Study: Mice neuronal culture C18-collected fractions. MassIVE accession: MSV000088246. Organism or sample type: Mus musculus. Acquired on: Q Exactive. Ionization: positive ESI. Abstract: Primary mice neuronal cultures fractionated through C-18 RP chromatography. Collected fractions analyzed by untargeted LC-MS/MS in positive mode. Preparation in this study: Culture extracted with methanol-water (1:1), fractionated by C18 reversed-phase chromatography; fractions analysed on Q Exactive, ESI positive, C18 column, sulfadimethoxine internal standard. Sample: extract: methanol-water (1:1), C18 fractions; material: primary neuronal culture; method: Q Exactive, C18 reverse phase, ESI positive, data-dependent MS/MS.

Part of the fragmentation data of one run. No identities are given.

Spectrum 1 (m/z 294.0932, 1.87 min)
m/z | 294.0959 | 176.0539 | 175.0617 | 174.0581 | 148.0589 | 146.0632 | 130.0485 | 129.0560 | 128.0526 | 100.0392
abundance | 26 | 100 | 74 | 86 | 7 | 6 | 42 | 34 | 49 | 14

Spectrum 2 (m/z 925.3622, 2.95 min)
m/z | 310.1291 | 309.1260 | 263.1207 | 177.1017 | 174.0579 | 146.0630 | 136.0754 | 128.0525
abundance | 9 | 100 | 9 | 4 | 37 | 2 | 4 | 13

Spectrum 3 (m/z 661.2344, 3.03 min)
m/z | 353.1158 | 310.1293 | 309.1260 | 263.1207 | 177.1018 | 174.0580 | 160.0424 | 146.0631 | 136.0754 | 128.0525
abundance | 14 | 10 | 100 | 16 | 9 | 70 | 33 | 6 | 9 | 37

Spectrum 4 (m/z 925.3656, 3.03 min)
m/z | 310.1294 | 309.1262 | 263.1208 | 177.1019 | 174.0580 | 146.0631 | 136.0755 | 128.0526
abundance | 8 | 100 | 9 | 5 | 36 | 2 | 4 | 13

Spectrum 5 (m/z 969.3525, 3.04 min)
m/z | 353.1160 | 310.1295 | 309.1262 | 263.1208 | 177.1019 | 174.0581 | 160.0425 | 146.0631 | 136.0754 | 128.0526
abundance | 8 | 8 | 100 | 9 | 4 | 36 | 7 | 2 | 4 | 14

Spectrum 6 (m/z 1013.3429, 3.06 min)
m/z | 353.1160 | 310.1295 | 309.1263 | 263.1208 | 177.1020 | 174.0581 | 160.0425 | 146.0633 | 136.0755 | 128.0526
abundance | 29 | 8 | 100 | 12 | 7 | 48 | 30 | 4 | 5 | 19

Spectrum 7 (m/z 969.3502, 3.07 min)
m/z | 353.1157 | 310.1297 | 309.1264 | 263.1210 | 177.1021 | 174.0582 | 160.0426 | 146.0631 | 136.0756 | 128.0527
abundance | 8 | 9 | 100 | 9 | 4 | 36 | 8 | 3 | 3 | 13

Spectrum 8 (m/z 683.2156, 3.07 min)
m/z | 375.0981 | 332.1117 | 331.1083 | 309.1258 | 254.1343 | 253.1308 | 199.0844
abundance | 6 | 13 | 100 | 3 | 9 | 94 | 2

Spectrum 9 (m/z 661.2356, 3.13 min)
m/z | 353.1161 | 353.0904 | 310.1296 | 309.1263 | 263.1209 | 177.1019 | 174.0581 | 160.0425 | 136.0755 | 128.0527
abundance | 14 | 23 | 10 | 100 | 15 | 7 | 64 | 27 | 8 | 35

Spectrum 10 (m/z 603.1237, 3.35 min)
m/z | 269.0258 | 223.0204 | 220.0427 | 217.0640 | 179.9781 | 177.9989 | 176.0703 | 160.0426 | 148.0061 | 114.0371
abundance | 100 | 27 | 9 | 16 | 9 | 13 | 11 | 55 | 27 | 17

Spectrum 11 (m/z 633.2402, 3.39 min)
m/z | 333.1265 | 319.1439 | 309.1265 | 307.1109 | 297.0934 | 202.1054 | 201.1020 | 189.0691 | 180.0146 | 106.9983
abundance | 10 | 31 | 9 | 20 | 28 | 6 | 100 | 29 | 33 | 29

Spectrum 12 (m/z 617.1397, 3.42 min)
m/z | 283.0414 | 237.0359 | 217.0639 | 177.9989 | 176.0704 | 164.0374 | 162.0218 | 160.0426 | 153.9989 | 114.0371
abundance | 100 | 27 | 13 | 13 | 11 | 23 | 58 | 33 | 12 | 10
